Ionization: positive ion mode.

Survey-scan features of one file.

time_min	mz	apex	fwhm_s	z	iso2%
17.45	652.654	6.2e1	6	-	-
17.45	615.559	5.2e1	11	-	-
17.45	690.685	4.8e1	4	-	-
17.45	600.542	4.6e1	19	-	-
17.45	567.562	4.2e1	6	-	-
17.45	215.127	4.2e1	7	-	-
17.45	601.537	3.6e1	10	-	-
17.45	573.501	3.4e1	7	-	-
17.45	533.476	1.8e1	5	-	-
17.45	500.509	1.7e1	5	-	-
17.45	700.223	1.7e1	5	-	-
17.45	649.638	4.8e1	4	-	-
17.45	587.517	4.4e1	2	-	-
17.45	647.619	3.9e1	5	-	-
17.45	326.877	2.4e1	5	-	-
17.45	611.512	2.0e1	5	-	-
17.46	623.427	5.8e1	4	-	-
17.46	540.543	5.8e1	20	-	-
17.46	581.572	5.3e1	14	-	-
17.46	628.574	4.9e1	8	-	-
17.46	704.697	4.4e1	9	-	-
17.46	510.497	3.6e1	12	-	-
17.46	549.517	3.1e1	5	-	-
17.46	520.483	3.1e1	9	-	-
17.46	556.572	2.9e1	10	-	-
17.46	546.488	2.8e1	7	-	-
17.46	686.201	2.0e1	4	-	-
17.47	674.650	6.4e1	31	-	-
17.47	603.558	5.8e1	10	-	-
17.47	577.544	4.9e1	6	-	-
17.47	575.525	3.9e1	6	-	-
17.47	663.644	3.7e1	4	-	-
17.47	498.498	3.1e1	5	-	-
17.47	699.215	2.8e1	8	-	-
17.47	531.382	1.9e1	6	-	-
17.47	514.535	1.9e1	4	-	-
17.48	607.587	6.7e1	24	-	-
17.48	651.656	3.9e1	11	-	-
17.48	696.665	3.5e1	4	-	-
17.48	521.477	2.2e1	4	-	-
17.48	687.528	1.8e1	5	-	-
17.48	470.465	1.6e1	4	-	-
17.49	682.633	3.3e1	5	-	-
17.49	587.525	3.3e1	3	-	-
17.49	537.505	3.2e1	15	-	-
17.49	626.657	2.9e1	8	-	-
17.49	546.503	2.7e1	5	-	-
17.49	742.700	2.5e1	4	-	-
17.49	518.461	2.3e1	6	-	-
17.49	571.480	2.3e1	4	-	-
17.49	457.291	1.8e1	4	-	-
17.50	616.563	6.5e1	5	-	-
17.50	413.270	5.1e1	20	-	-
17.50	602.558	4.8e1	8	-	-
17.50	549.507	4.2e1	11	-	-
17.50	560.512	3.9e1	13	-	-
17.50	427.294	2.2e1	4	-	-
17.50	773.794	2.2e1	5	-	-
17.50	197.974	2.1e1	18	-	-
17.50	662.642	6.7e1	4	-	-
17.50	595.583	6.2e1	7	-	-
17.50	658.620	6.1e1	15	-	-
17.50	588.547	5.7e1	6	-	-
17.50	614.556	5.4e1	9	-	-
17.50	672.628	4.9e1	9	-	-
17.50	706.698	4.5e1	4	-	-
17.50	656.608	4.3e1	8	-	-
17.50	551.534	3.9e1	3	-	-
17.50	508.487	3.4e1	6	-	-
17.50	326.872	2.3e1	3	-	-
17.50	637.515	2.0e1	4	-	-
17.50	748.760	1.8e1	8	-	-
17.51	129.988	5.7e1	45	-	-
17.51	548.506	5.0e1	8	-	-
17.51	603.545	4.4e1	4	-	-
17.51	641.570	3.2e1	4	-	-
17.51	146.981	2.8e1	4	-	-
17.51	598.625	2.7e1	10	-	-
17.51	671.605	2.6e1	4	-	-
17.51	726.672	2.3e1	5	-	-
17.51	508.920	1.8e1	7	-	-
17.51	504.437	1.5e1	7	-	-
17.51	841.801	1.4e1	4	-	-
17.52	644.598	6.8e1	12	-	-
17.52	652.666	5.9e1	9	1	-
17.52	591.556	5.1e1	15	-	-
17.52	633.606	4.7e1	6	-	-
17.52	668.637	4.3e1	3	-	-
17.52	528.549	2.6e1	11	-	-
17.52	625.541	2.5e1	4	-	-
17.52	442.299	2.4e1	9	-	-
17.52	530.837	2.0e1	3	-	-
17.52	480.440	1.9e1	6	-	-
17.53	538.522	6.2e1	7	1	-
17.53	718.699	3.9e1	7	-	-
17.53	583.594	3.8e1	18	-	-
17.53	647.629	3.6e1	6	-	-
17.53	689.678	2.9e1	4	-	-
17.53	758.745	1.6e1	7	-	-
17.53	497.496	1.4e1	3	-	-
17.54	690.680	6.4e1	8	-	-
17.54	617.568	4.7e1	4	-	-
17.54	1022.638	4.5e1	4	1	-
17.54	623.632	4.4e1	7	-	-
17.54	574.527	4.3e1	10	-	-
17.54	623.441	3.2e1	5	-	-
17.54	546.496	3.0e1	3	-	-
17.54	687.660	2.8e1	9	-	-
17.54	675.674	2.7e1	3	-	-
17.54	530.462	1.8e1	8	-	-
17.54	847.674	1.6e1	2	-	-
17.55	593.572	5.7e1	7	-	-
17.55	413.265	4.8e1	6	-	-
17.55	567.555	4.2e1	7	-	-
17.55	570.588	3.4e1	9	-	-
17.55	625.645	3.3e1	10	-	-
17.55	541.540	3.1e1	8	-	-
17.55	569.833	2.1e1	3	-	-
17.55	365.885	1.9e1	6	-	-
17.56	619.595	5.5e1	10	-	-
17.56	637.633	4.7e1	9	-	-
17.56	642.583	4.6e1	19	1	-
17.56	577.544	4.1e1	5	-	-
17.56	615.550	3.3e1	5	-	-
17.56	520.471	3.2e1	5	-	-
17.56	627.565	3.1e1	7	-	-
17.56	559.488	3.0e1	7	-	-
17.56	712.657	2.5e1	9	-	-
17.56	573.508	2.5e1	6	-	-
17.56	532.483	2.5e1	6	-	-
17.56	482.461	2.2e1	3	-	-
17.56	653.680	2.2e1	4	-	-
17.56	487.360	2.1e1	6	-	-
17.56	660.626	6.8e1	5	-	-
17.56	568.572	6.6e1	12	-	-
17.56	550.527	6.1e1	15	-	-
17.56	686.651	4.8e1	16	-	-
17.56	700.648	3.8e1	4	-	-
17.56	572.509	3.7e1	8	-	-
17.56	182.190	3.6e1	10	-	-
17.56	508.480	3.4e1	4	-	-
17.56	561.506	3.2e1	4	-	-
17.56	612.634	3.1e1	3	-	-
17.56	712.646	2.9e1	7	-	-
17.56	555.556	2.8e1	11	-	-
17.56	557.471	2.3e1	3	-	-
17.56	519.454	1.7e1	3	-	-
17.56	236.984	1.6e1	5	-	-
17.57	588.533	4.7e1	3	-	-
17.57	603.549	4.3e1	9	-	-
17.57	611.634	3.0e1	8	-	-
17.57	544.470	2.3e1	5	-	-
17.57	102.089	2.1e1	6	-	-
17.58	273.167	5.1e1	20	-	-
17.58	682.623	3.6e1	6	-	-
17.58	645.613	3.5e1	8	-	-
17.58	655.582	3.1e1	4	-	-
17.58	742.702	2.5e1	4	-	-
17.58	112.085	2.1e1	6	-	-
17.59	441.294	5.1e1	5	-	-
17.59	201.231	4.1e1	4	-	-
17.59	229.141	3.5e1	20	-	-
17.59	671.622	2.5e1	3	-	-
17.59	766.734	1.9e1	5	-	-
17.59	541.549	1.9e1	4	-	-
17.59	519.446	1.9e1	5	-	-
17.59	500.518	1.8e1	6	-	-
17.59	492.448	1.7e1	3	-	-
17.60	633.605	4.0e1	6	-	-
17.60	215.125	3.3e1	15	-	-
17.60	128.140	3.0e1	2	-	-
17.60	528.547	1.9e1	3	-	-
17.60	521.466	1.4e1	7	-	-
17.61	629.562	3.9e1	13	-	-
17.61	186.149	3.7e1	3	-	-
17.61	667.693	2.2e1	5	-	-
17.61	124.088	1.5e1	4	-	-
17.61	734.776	6.5e1	4	-	-
17.61	102.127	4.1e1	8	-	-
17.61	614.558	4.1e1	5	-	-
17.61	583.587	3.4e1	6	-	-
17.61	612.550	2.8e1	5	-	-
17.61	717.681	2.4e1	3	-	-
17.61	823.510	2.3e1	4	-	-
17.61	145.986	2.0e1	3	-	-
17.62	705.686	2.8e1	6	-	-
17.62	141.140	2.0e1	3	-	-
17.63	977.768	3.1e1	2	-	-
17.63	573.519	2.6e1	3	-	-
17.63	970.700	2.0e1	3	-	-
17.64	628.569	4.9e1	9	-	-
17.64	588.545	4.3e1	4	-	-
17.64	635.627	4.1e1	7	-	-
17.64	530.836	3.6e1	12	-	-
17.64	841.788	3.1e1	13	-	-
17.64	705.827	2.7e1	6	-	-
17.64	876.800	1.6e1	5	-	-
17.64	644.908	1.5e1	3	-	-
17.65	664.654	6.7e1	13	-	-
17.65	1042.793	6.6e1	10	1	-
17.65	877.850	6.2e1	7	-	-
17.65	797.155	4.5e1	3	-	-
17.65	560.507	4.1e1	5	-	-
17.65	938.755	4.1e1	6	-	-
17.65	326.873	2.8e1	6	-	-
17.65	932.754	2.1e1	5	-	-
17.66	822.533	5.9e1	4	-	-
17.66	401.933	5.7e1	9	-	-
17.66	784.173	5.6e1	3	-	-
17.66	703.846	2.5e1	4	-	-
17.66	556.571	2.4e1	5	-	-
17.66	1482.663	2.1e1	3	-	-
17.66	567.896	2.0e1	4	-	-
17.66	1211.723	1.8e1	4	-	-
17.67	604.567	6.1e1	3	-	-
17.67	822.518	6.1e1	9	-	-
17.67	1006.741	5.2e1	9	-	-
17.67	1142.725	4.8e1	11	-	-
17.67	577.541	4.1e1	3	-	-
17.67	702.664	3.9e1	3	-	-
17.67	1285.771	2.7e1	7	-	-
17.67	545.476	2.3e1	6	-	-
17.67	1110.780	6.1e1	9	1	-
17.67	537.909	5.9e1	8	-	-
17.67	1178.776	5.8e1	6	-	-
17.67	1221.739	5.0e1	11	-	-
17.67	945.838	4.9e1	4	-	-
17.67	1246.744	4.6e1	6	-	-
17.67	1013.821	4.5e1	11	-	-
17.67	666.815	4.3e1	3	-	-
17.67	631.588	3.6e1	7	-	-
17.67	689.646	3.3e1	5	-	-
17.67	732.747	3.2e1	3	-	-
17.67	546.495	2.8e1	10	-	-
17.67	1414.682	2.7e1	6	-	-
17.67	909.793	2.5e1	2	-	-
17.67	1068.751	2.3e1	5	-	-
17.67	975.783	2.1e1	4	-	-
17.67	1657.632	1.8e1	4	-	-
17.67	787.828	1.6e1	4	-	-
17.68	809.850	5.7e1	12	-	-
17.68	638.651	4.9e1	6	1	-
17.68	589.544	4.6e1	3	-	-
17.68	622.440	4.6e1	4	-	-
17.68	1210.730	3.4e1	3	-	-
17.68	1314.735	3.3e1	5	-	-
17.68	681.684	2.3e1	4	-	-
17.68	724.658	2.2e1	5	-	-
17.68	217.103	1.8e1	7	-	-
17.68	1220.729	1.8e1	5	-	-
17.68	1385.693	1.5e1	7	-	-
17.68	1107.761	1.5e1	2	-	-
17.69	673.876	5.7e1	12	-	-
17.69	1074.740	4.2e1	7	-	-
17.69	1346.688	3.2e1	7	-	-
17.69	532.478	1.9e1	5	-	-
17.69	1317.694	1.7e1	5	-	-
17.70	578.564	6.8e1	6	-	-
17.70	802.795	6.2e1	9	-	-
17.70	617.571	5.2e1	4	-	-
17.70	1074.727	5.1e1	6	-	-
17.70	714.677	3.6e1	9	-	-
17.70	1149.795	3.3e1	5	-	-
17.70	575.518	3.3e1	9	-	-
17.70	553.548	3.2e1	3	-	-
17.70	722.917	2.1e1	6	-	-
17.70	523.498	2.0e1	7	-	-
17.70	1143.722	1.8e1	5	-	-
17.71	607.588	4.9e1	7	-	-
17.71	1013.804	4.3e1	4	-	-
17.71	574.518	3.7e1	6	-	-
17.71	1081.805	3.3e1	6	-	-
17.72	741.867	6.5e1	9	-	-
17.72	680.679	5.0e1	6	-	-
17.72	579.554	4.8e1	8	-	-
17.72	1178.753	4.3e1	7	-	-
17.72	1278.708	2.8e1	10	-	-
17.72	1217.788	2.7e1	3	-	-
17.72	773.800	2.3e1	5	-	-
17.72	771.832	2.3e1	3	-	-
17.72	916.844	1.7e1	6	-	-
17.72	582.583	6.3e1	7	-	-
17.72	581.575	5.3e1	5	-	-
17.72	589.534	5.2e1	4	-	-
17.72	441.297	4.8e1	6	-	-
17.72	561.511	3.5e1	7	-	-
17.72	677.677	3.3e1	6	-	-
17.72	612.531	3.0e1	3	-	-
17.72	977.771	2.9e1	4	-	-
17.72	242.924	2.8e1	8	-	-
17.72	818.774	2.5e1	4	-	-
17.72	650.841	2.2e1	4	-	-
17.73	660.629	6.5e1	7	-	-
17.73	588.543	6.0e1	5	-	-
17.73	593.570	5.5e1	5	-	-
17.73	574.532	4.3e1	5	-	-
17.73	621.609	4.2e1	5	-	-
17.73	540.534	4.1e1	5	-	-
17.73	656.598	3.9e1	7	-	-
17.73	563.520	3.6e1	13	-	-
17.73	537.516	3.5e1	5	-	-
17.73	1149.778	3.2e1	3	-	-
17.73	1045.769	2.1e1	5	-	-
17.74	664.664	6.3e1	6	-	-
17.74	537.901	5.2e1	5	-	-
17.74	633.598	4.8e1	8	-	-
17.74	560.513	4.4e1	6	-	-
17.74	534.497	4.2e1	7	-	-
17.74	698.631	3.8e1	5	-	-
17.74	1246.764	2.9e1	4	-	-
17.74	512.516	2.9e1	5	-	-
17.74	294.939	1.9e1	5	-	-
17.74	756.725	1.8e1	7	-	-
17.74	304.973	1.8e1	5	-	-
17.74	598.830	1.7e1	3	-	-
17.75	604.573	6.4e1	4	-	-
17.75	590.560	6.4e1	5	-	-
17.75	630.586	5.9e1	13	1	-
17.75	619.586	4.8e1	9	-	-
17.75	702.676	4.3e1	4	-	-
17.75	517.432	1.8e1	5	-	-
17.75	1450.692	1.8e1	4	-	-
17.76	690.668	5.6e1	6	-	-
17.76	401.937	5.1e1	6	-	-
17.76	617.563	4.3e1	9	-	-
17.76	524.510	4.1e1	11	-	-
17.76	716.697	4.0e1	3	-	-
17.76	637.638	3.8e1	9	-	-
17.76	641.573	3.5e1	3	-	-
17.76	691.683	3.3e1	4	-	-
17.76	665.684	2.7e1	6	-	-
17.76	706.702	2.7e1	3	-	-
17.76	569.584	2.7e1	7	-	-
17.76	508.929	2.2e1	3	-	-
17.76	796.768	2.0e1	4	-	-
17.76	197.972	1.5e1	3	-	-
17.77	644.610	5.8e1	5	-	-
17.77	688.659	5.2e1	20	-	-
17.77	628.564	4.4e1	5	-	-
17.77	273.163	3.8e1	4	-	-
17.77	645.605	3.5e1	6	-	-
17.77	629.568	3.0e1	4	-	-
17.77	643.584	3.0e1	4	-	-
17.77	547.484	2.7e1	3	-	-
17.78	646.620	6.4e1	5	-	-
17.78	676.658	6.2e1	5	-	-
17.78	603.557	4.5e1	7	-	-
17.78	577.541	4.2e1	4	-	-
17.78	615.548	4.2e1	3	-	-
17.78	526.527	4.0e1	4	-	-
17.78	551.528	3.8e1	5	-	-
17.78	623.632	3.8e1	5	-	-
17.78	601.538	3.6e1	4	-	-
17.78	510.494	3.0e1	6	-	-
17.78	703.698	2.4e1	5	-	-
17.78	545.467	2.3e1	4	-	-
17.78	605.567	6.2e1	13	-	-
17.78	607.592	5.7e1	3	-	-
17.78	877.840	2.9e1	2	-	-
17.78	498.500	2.8e1	5	-	-
17.78	732.741	2.6e1	3	-	-
17.78	1222.728	2.3e1	4	-	-
17.78	484.477	2.0e1	5	-	-
17.79	550.523	5.4e1	2	-	-
17.79	538.522	5.3e1	11	-	-
17.79	565.541	4.2e1	10	-	-
17.82	101.008	2.2e1	3	-	-
17.83	201.974	4.4e1	4	-	-
17.83	313.904	3.7e1	3	-	-
17.83	404.789	3.3e1	2	-	-
17.83	479.717	3.0e1	3	-	-
17.83	178.993	2.9e1	4	-	-
17.83	419.796	2.8e1	3	-	-
17.83	489.730	2.5e1	3	-	-
17.84	358.811	6.3e1	8	-	-
17.84	137.966	5.0e1	4	-	-
17.84	139.468	1.7e1	5	-	-
17.85	126.962	3.3e1	5	-	-
17.85	215.890	2.5e1	5	-	-
17.85	371.831	2.0e1	5	-	-
17.86	458.731	3.4e1	5	-	-
17.86	157.999	2.6e1	2	-	-
17.87	114.970	3.7e1	3	-	-
17.87	183.962	2.1e1	4	-	-
17.87	587.667	1.6e1	3	-	-
17.88	370.836	5.0e1	5	-	-
17.89	312.805	4.4e1	4	-	-
17.89	394.755	2.4e1	3	-	-
17.89	214.888	2.3e1	3	-	-
17.89	315.814	2.2e1	4	-	-
17.89	339.807	1.8e1	2	-	-
17.89	131.931	5.2e1	3	-	-
17.90	172.959	4.8e1	4	-	-
17.90	446.723	2.8e1	2	-	-
17.91	259.886	3.9e1	3	-	-
17.91	158.005	2.0e1	6	-	-
17.91	329.806	1.7e1	4	-	-
17.92	270.889	4.2e1	5	-	-
17.92	301.886	1.9e1	8	-	-
17.93	275.888	5.4e1	7	-	-
